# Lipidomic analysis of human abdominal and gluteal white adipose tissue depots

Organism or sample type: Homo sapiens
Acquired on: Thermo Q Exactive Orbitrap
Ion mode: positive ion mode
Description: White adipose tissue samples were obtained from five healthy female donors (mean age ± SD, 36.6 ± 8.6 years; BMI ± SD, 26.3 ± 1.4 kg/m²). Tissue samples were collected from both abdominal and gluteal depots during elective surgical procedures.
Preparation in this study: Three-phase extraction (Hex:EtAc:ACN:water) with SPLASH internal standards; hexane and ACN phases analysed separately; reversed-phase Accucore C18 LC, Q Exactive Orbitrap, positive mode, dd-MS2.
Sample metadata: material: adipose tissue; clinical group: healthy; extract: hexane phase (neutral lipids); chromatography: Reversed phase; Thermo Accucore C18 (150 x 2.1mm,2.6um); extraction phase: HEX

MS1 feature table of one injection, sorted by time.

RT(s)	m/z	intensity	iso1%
1689	774.2742	6.6e4	-
1689	303.1582	6.2e4	-
1692	291.8719	9.5e4	-
1692	258.1364	8.7e4	-
1692	390.7995	6.7e4	-
1692	317.3054	6.5e4	-
1694	369.1255	9.0e5	-
1694	702.5375	1.0e5	-
1694	557.4461	9.6e4	-
1694	392.7960	8.5e4	-
1694	487.8032	6.6e4	-
1697	251.2007	2.4e5	-
1697	427.8472	1.7e5	-
1700	512.4167	3.5e5	-
1700	252.9976	2.1e5	-
1700	328.0119	1.7e5	-
1700	270.2795	1.5e5	-
1700	253.1803	1.5e5	-
1700	359.8593	1.1e5	-
1700	371.1017	9.6e4	-
1700	537.1674	8.8e4	-
1700	255.1595	7.9e4	-
1700	460.7838	7.2e4	-
1700	317.1155	7.0e4	-
1700	432.2814	7.0e4	-
1702	333.3350	7.1e4	-
1705	495.8347	1.3e5	-
1705	336.3111	1.3e5	-
1705	404.3012	9.6e4	-
1705	869.6987	7.0e4	-
1705	924.7507	6.5e4	-
1705	531.4088	5.9e4	-
1708	526.4323	5.2e5	-
1708	315.2534	1.4e5	-
1708	563.8224	1.3e5	-
1708	925.7611	9.0e4	-
1708	904.7520	7.8e4	-
1708	819.7294	7.1e4	-
1708	325.2928	6.7e4	-
1711	453.3987	8.8e4	-
1711	926.8166	7.4e4	-
1711	675.4156	7.1e4	-
1711	575.8483	6.7e4	-
1713	400.8281	1.9e5	-
1713	615.4878	9.7e4	-
1713	255.1959	7.0e4	-
1713	899.7414	6.5e4	-
1716	475.3105	1.0e5	-
1716	619.3529	9.9e4	-
1716	371.3270	8.6e4	-
1716	523.4732	7.6e4	-
1716	572.4887	6.7e4	-
1716	365.1061	6.7e4	-
1719	304.2488	6.9e4	-
1721	419.2477	3.5e5	-
1721	585.4776	6.9e4	-
1721	332.9996	6.2e4	-
1724	654.3328	2.6e5	-
1724	483.4094	1.6e5	-
1724	538.8004	1.4e5	-
1724	628.5001	1.2e5	-
1724	317.3054	7.1e4	-
1727	402.8250	2.0e5	-
1727	425.3656	1.3e5	-
1727	871.7153	7.7e4	-
1727	439.1512	7.3e4	-
1727	303.2898	6.8e4	-
1727	352.9845	6.7e4	-
1727	587.5481	6.4e4	-
1729	333.3003	9.7e4	-
1729	271.1156	6.6e4	-
1729	696.5790	6.0e4	-
1735	277.2167	9.0e4	-
1737	344.8662	1.9e5	-
1737	271.1889	6.8e4	-
1737	389.2691	6.1e4	-
1737	311.1046	5.7e4	-
1745	309.2276	2.4e5	-
1745	419.8151	6.2e4	-
1748	701.2555	8.1e4	-
1751	265.2166	1.3e5	-
1751	427.2460	7.6e4	-
1751	924.7503	7.2e4	-
1753	277.1286	2.0e5	-
1753	586.5422	1.1e5	-
1753	358.2008	7.3e4	-
1753	572.4893	6.1e4	-
1756	470.8127	1.5e5	-
1756	288.2537	8.9e4	-
1759	251.0005	2.9e5	-
1759	469.3299	2.7e5	-
1759	493.3509	1.6e5	-
1759	536.8034	1.5e5	-
1759	552.1979	1.2e5	-
1759	688.5221	7.2e4	-
1759	893.7964	7.2e4	-
1759	271.1888	6.9e4	-
1759	537.1674	6.6e4	-
1759	314.2776	6.4e4	-
1759	585.4776	6.2e4	-
